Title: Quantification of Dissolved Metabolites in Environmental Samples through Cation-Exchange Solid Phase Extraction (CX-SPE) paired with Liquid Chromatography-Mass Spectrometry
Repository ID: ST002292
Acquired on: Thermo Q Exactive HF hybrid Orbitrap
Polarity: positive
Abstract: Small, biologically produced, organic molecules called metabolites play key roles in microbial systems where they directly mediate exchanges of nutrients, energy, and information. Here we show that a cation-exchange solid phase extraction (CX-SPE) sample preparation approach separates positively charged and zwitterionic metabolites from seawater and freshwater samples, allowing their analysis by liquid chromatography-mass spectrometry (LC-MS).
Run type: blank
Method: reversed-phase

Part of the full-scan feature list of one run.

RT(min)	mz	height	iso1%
7.25	260.165	9.4e4	-
7.26	237.089	1.1e5	-
7.26	393.116	8.5e4	-
7.26	271.079	1.4e5	-
7.27	261.185	1.1e5	-
7.27	309.112	9.7e4	-
7.27	103.038	9.1e4	-
7.28	364.191	1.7e5	-
7.28	257.117	1.5e5	-
7.28	204.138	1.0e5	-
7.28	221.081	9.9e4	-
7.29	277.180	3.2e5	15
7.29	217.086	2.0e5	23
7.29	186.556	1.8e5	-
7.29	199.566	1.2e5	-
7.29	322.238	1.1e5	-
7.30	210.091	3.6e5	13
7.30	225.094	2.6e5	13
7.30	319.154	2.2e5	-
7.30	124.041	1.1e5	-
7.31	235.115	3.6e5	19
7.31	287.128	1.3e5	-
7.31	253.086	9.6e4	-
7.31	338.196	8.7e4	-
7.33	281.081	2.1e5	-
7.33	237.094	1.4e5	-
7.33	220.079	1.1e5	-
7.33	299.092	1.1e5	-
7.34	239.016	3.8e5	15
7.34	320.165	1.3e5	-
7.34	348.163	1.3e5	-
7.34	201.091	8.3e4	-
7.34	320.132	1.6e5	25
7.34	223.064	1.0e5	-
7.35	227.107	3.1e5	15
7.35	244.133	1.2e5	-
7.35	272.165	8.9e4	-
7.36	267.069	1.2e5	-
7.36	124.041	1.1e5	-
7.36	139.112	9.0e4	-
7.36	177.091	3.6e5	13
7.37	312.196	1.4e5	-
7.37	110.521	1.4e5	-
7.37	232.170	1.1e5	-
7.38	246.185	8.3e4	-
7.39	215.557	3.6e5	25
7.39	229.086	2.8e5	17
7.39	269.081	4.9e5	20
7.39	207.102	2.7e5	12
7.39	290.175	1.6e5	-
7.39	262.144	8.6e4	-
7.40	376.155	2.2e5	23
7.40	227.074	1.6e5	-
7.40	261.185	1.5e5	-
7.40	184.568	9.6e4	-
7.40	209.063	8.8e4	-
7.41	393.116	9.2e4	-
7.41	269.157	9.0e4	-
7.42	305.121	8.4e4	-
7.45	102.533	3.7e5	-
7.45	263.074	9.6e4	-
7.45	249.185	3.0e5	19
7.46	264.160	4.5e5	18
7.46	277.155	2.8e5	17
7.46	291.159	3.4e5	19
7.46	247.538	8.1e4	-
7.47	271.097	2.3e5	18
7.47	253.086	1.7e5	-
7.47	298.144	1.3e5	-
7.47	175.112	1.1e5	-
7.47	188.563	3.9e5	-
7.47	237.094	2.8e5	-
7.47	171.006	2.4e5	-
7.47	95.044	1.4e5	-
7.48	143.060	9.1e4	-
7.48	294.170	9.1e4	-
7.48	205.573	1.9e5	26
7.48	266.139	8.5e4	-
7.49	231.077	5.4e5	14
7.49	232.170	3.3e5	18
7.49	192.565	8.9e4	-
7.49	110.522	4.8e5	-
7.49	223.097	1.7e5	-
7.49	198.176	1.5e5	-
7.49	422.196	8.3e4	-
7.50	295.173	2.0e5	-
7.50	209.063	1.3e5	-
7.50	183.078	1.0e5	-
7.50	283.097	9.6e4	-
7.50	281.117	9.2e4	-
7.50	285.149	8.4e4	-
7.50	243.138	8.2e4	-
7.50	181.122	4.5e5	16
7.50	181.090	1.0e5	-
7.50	181.048	8.4e4	-
7.51	271.133	2.6e5	-
7.51	289.143	2.3e5	18
7.51	299.128	1.9e5	-
7.51	259.178	1.7e5	-
7.51	350.175	1.7e5	32
